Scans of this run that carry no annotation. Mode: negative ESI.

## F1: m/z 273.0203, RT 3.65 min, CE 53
68.996/1000
70.303/259
87.460/232
88.073/219
89.025/602
118.776/261
119.769/236
125.341/236
150.525/244
175.691/273

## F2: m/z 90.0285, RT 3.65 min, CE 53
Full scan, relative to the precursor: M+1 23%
60.956/244
68.887/210
80.024/241
90.029/1000

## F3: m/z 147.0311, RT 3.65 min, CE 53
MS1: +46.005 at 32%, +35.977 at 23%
81.158/649
88.882/653
91.988/699
91.993/1000

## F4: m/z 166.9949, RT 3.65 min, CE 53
68.996/807
80.966/716
91.990/1000
112.864/258

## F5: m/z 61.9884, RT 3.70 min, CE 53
61.988/1000

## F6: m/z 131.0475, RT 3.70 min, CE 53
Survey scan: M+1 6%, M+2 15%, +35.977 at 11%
53.013/54
83.919/57
88.041/1000
91.991/110

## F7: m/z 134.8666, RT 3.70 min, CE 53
65.015/89
89.025/279
91.989/150
92.026/197
134.867/1000

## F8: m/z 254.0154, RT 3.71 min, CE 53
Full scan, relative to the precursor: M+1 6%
50.487/66
51.576/72
61.988/1000
72.645/67
91.990/96
119.642/74
123.451/65
194.283/71

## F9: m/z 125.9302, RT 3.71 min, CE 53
53.573/582
63.756/546
68.739/512
91.991/658
94.570/606
108.845/530
125.931/1000

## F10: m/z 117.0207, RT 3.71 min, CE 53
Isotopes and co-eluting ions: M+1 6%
58.581/784
65.451/749
78.716/844
80.224/850
84.596/809
89.111/940
91.993/1000

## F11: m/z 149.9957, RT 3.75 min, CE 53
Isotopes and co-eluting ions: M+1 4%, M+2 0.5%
50.941/214
71.018/297
91.988/558
91.994/835
106.006/477
149.996/1000

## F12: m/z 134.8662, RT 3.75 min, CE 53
65.014/114
79.939/110
89.025/268
92.026/276
134.867/1000

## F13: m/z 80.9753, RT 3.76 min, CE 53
60.282/1000
69.750/861

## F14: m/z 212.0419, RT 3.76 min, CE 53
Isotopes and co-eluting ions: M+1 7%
61.988/1000
63.708/52
73.364/58
117.218/67
166.315/64
184.204/56

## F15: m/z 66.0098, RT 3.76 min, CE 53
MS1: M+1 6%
50.260/19
51.646/17
53.090/16
53.474/15
53.715/18
66.010/1000

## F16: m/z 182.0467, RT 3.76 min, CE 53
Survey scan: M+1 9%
60.024/444
91.992/684
108.047/1000
138.057/625

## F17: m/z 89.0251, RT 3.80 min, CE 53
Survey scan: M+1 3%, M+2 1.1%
55.020/7
57.025/7
71.014/44
87.010/14
89.025/1000

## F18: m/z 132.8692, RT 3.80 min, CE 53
68.996/1000
75.940/75
105.115/77
132.869/924

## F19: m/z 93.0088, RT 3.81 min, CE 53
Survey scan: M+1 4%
64.007/271
65.015/742
65.999/198
93.010/1000

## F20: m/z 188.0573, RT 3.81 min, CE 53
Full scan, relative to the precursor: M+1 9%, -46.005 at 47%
59.014/472
81.904/301
91.993/1000
102.057/754
128.037/455

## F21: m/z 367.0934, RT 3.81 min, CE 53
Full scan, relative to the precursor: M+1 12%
61.988/1000
68.944/283
68.996/630
91.992/606
99.058/500
168.849/326
304.099/415
346.330/302

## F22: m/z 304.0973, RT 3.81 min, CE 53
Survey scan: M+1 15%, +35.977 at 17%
70.836/224
83.061/239
91.993/1000
99.058/339
253.439/257

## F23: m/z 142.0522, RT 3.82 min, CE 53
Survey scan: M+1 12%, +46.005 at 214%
52.603/255
54.097/289
66.734/358
70.425/326
84.176/328
86.765/392
91.993/405
100.042/1000
102.906/372

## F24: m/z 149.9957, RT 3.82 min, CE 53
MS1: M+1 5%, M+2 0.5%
52.003/750
55.227/699
56.917/648
107.549/1000
111.028/855

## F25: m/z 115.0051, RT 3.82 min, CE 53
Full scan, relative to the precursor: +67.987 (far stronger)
68.996/891
70.901/826
91.990/1000
99.023/987

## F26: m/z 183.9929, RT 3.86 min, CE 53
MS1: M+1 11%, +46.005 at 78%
68.996/1000
69.999/454
109.893/53
112.987/78
113.991/269
158.937/60

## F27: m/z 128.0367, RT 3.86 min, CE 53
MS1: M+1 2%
66.517/189
76.574/180
91.991/400
121.613/201
128.037/1000

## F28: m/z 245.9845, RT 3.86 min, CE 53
61.988/1000
88.073/108
91.993/180
202.798/139

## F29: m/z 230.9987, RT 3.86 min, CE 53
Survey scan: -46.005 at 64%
50.969/188
56.905/198
68.996/1000
76.566/204
80.574/195
114.536/248
124.341/233

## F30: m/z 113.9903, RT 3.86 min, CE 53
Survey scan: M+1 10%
69.999/1000
71.896/527
72.074/499
98.991/667

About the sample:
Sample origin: Mus musculus
MS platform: Thermo Q Exactive Orbitrap
Sample: material: duodenum intestinal content; chromatography: HILIC; Merck SeQuant ZIC-HILIC (150 x 2.1 mm, 5 µm)
Dataset: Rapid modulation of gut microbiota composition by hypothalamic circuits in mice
